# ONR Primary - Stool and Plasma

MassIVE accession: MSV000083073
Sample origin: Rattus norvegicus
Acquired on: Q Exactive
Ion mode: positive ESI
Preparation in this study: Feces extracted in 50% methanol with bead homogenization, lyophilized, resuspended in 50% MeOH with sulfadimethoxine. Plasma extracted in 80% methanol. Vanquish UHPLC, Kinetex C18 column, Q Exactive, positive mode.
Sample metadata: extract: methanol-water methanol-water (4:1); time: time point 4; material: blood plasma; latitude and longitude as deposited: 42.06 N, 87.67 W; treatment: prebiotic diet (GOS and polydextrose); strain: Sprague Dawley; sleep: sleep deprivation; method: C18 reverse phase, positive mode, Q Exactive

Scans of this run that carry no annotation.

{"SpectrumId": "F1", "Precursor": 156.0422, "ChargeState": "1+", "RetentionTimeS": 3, "mz": [72.938, 74.097, 90.948, 113.964, 114.966, 115.964, 130.063, 131.974, 132.976, 156.042], "int": [50, 16, 18, 78, 6, 14, 12, 48, 9, 100]}

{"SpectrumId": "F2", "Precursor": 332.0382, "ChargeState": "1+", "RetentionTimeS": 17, "mz": [80.948, 90.977, 164.029, 164.919, 169.985, 191.040, 211.105, 211.996, 214.006, 332.039], "int": [39, 7, 7, 7, 8, 11, 12, 100, 9, 14]}

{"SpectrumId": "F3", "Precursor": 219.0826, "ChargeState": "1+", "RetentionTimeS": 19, "mz": [62.982, 85.029, 86.994, 87.978, 159.050, 162.050, 177.061, 202.056, 203.040, 219.083], "int": [14, 4, 6, 7, 91, 15, 82, 4, 7, 100]}

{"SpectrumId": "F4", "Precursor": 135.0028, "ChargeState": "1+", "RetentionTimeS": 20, "mz": [62.982, 63.007, 87.027, 88.030, 89.023, 91.055, 92.060, 118.065, 119.049, 135.003], "int": [16, 9, 5, 8, 15, 100, 18, 4, 60, 82]}

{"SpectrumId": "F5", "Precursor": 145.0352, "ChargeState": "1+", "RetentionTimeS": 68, "mz": [84.960, 97.008, 99.044, 102.970, 118.065, 121.966, 122.019, 145.036], "int": [10, 8, 2, 3, 11, 3, 100, 3]}

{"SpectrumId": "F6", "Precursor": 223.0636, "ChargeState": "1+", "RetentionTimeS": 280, "mz": [58.066, 176.980, 199.997, 203.890, 207.034, 219.090, 223.063], "int": [26, 55, 77, 25, 29, 100, 85]}

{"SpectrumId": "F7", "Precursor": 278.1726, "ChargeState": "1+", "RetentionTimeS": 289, "mz": [56.994, 67.055, 80.948, 81.070, 112.146, 149.024, 210.818, 214.870, 219.057, 278.172], "int": [4, 5, 14, 4, 4, 5, 4, 5, 16, 100]}

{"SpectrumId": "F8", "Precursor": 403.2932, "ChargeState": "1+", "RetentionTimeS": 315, "mz": [113.138, 298.957, 403.294], "int": [7, 6, 100]}

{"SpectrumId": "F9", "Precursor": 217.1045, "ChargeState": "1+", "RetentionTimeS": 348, "mz": [80.949, 217.104], "int": [13, 100]}

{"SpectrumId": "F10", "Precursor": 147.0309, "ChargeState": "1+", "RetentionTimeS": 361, "mz": [64.928, 91.055, 97.008, 119.050, 122.020, 123.965, 124.015, 130.029, 142.026, 147.031], "int": [9, 9, 4, 19, 8, 49, 100, 9, 14, 7]}

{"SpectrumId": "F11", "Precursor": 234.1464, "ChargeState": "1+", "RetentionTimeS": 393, "mz": [52.518, 60.881, 61.039, 75.145, 79.283, 103.072, 111.543, 127.718, 132.367, 234.146], "int": [6, 5, 5, 6, 8, 5, 6, 6, 7, 100]}

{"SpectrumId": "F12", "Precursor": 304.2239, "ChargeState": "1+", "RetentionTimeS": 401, "mz": [81.071, 90.977, 91.055, 304.225], "int": [8, 17, 10, 100]}

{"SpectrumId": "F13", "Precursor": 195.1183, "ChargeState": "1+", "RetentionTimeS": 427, "mz": [58.066, 72.938, 90.948, 112.967, 113.964, 131.974, 135.044, 149.985, 173.001, 195.119], "int": [8, 13, 5, 6, 73, 53, 25, 4, 5, 100]}

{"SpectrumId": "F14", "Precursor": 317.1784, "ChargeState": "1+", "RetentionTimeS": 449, "mz": [56.965, 82.989, 128.986, 252.083, 315.329, 317.178], "int": [6, 4, 5, 5, 4, 100]}

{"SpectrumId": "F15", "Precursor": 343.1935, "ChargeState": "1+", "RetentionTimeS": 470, "mz": [56.475, 56.966, 58.817, 67.272, 89.507, 109.660, 119.238, 343.193], "int": [3, 8, 3, 3, 3, 3, 4, 100]}

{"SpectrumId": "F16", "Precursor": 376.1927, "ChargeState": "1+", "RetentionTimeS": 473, "mz": [243.067, 255.067, 331.136, 333.150, 334.165, 335.167, 336.170, 351.161, 353.178, 376.192], "int": [2, 3, 7, 21, 4, 100, 12, 2, 5, 3]}

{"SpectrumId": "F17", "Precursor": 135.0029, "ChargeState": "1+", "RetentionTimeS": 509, "mz": [52.001, 53.893, 59.913, 64.928, 79.055, 94.040, 107.086, 109.076, 120.883, 123.964], "int": [41, 44, 49, 57, 46, 70, 100, 48, 59, 79]}

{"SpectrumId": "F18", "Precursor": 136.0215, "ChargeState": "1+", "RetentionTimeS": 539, "mz": [81.979, 91.055, 95.061, 109.076, 136.022], "int": [2, 2, 6, 9, 100]}

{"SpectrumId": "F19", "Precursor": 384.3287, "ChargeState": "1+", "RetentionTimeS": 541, "mz": [90.048, 92.053, 130.027, 150.861, 384.329], "int": [6, 12, 6, 7, 100]}
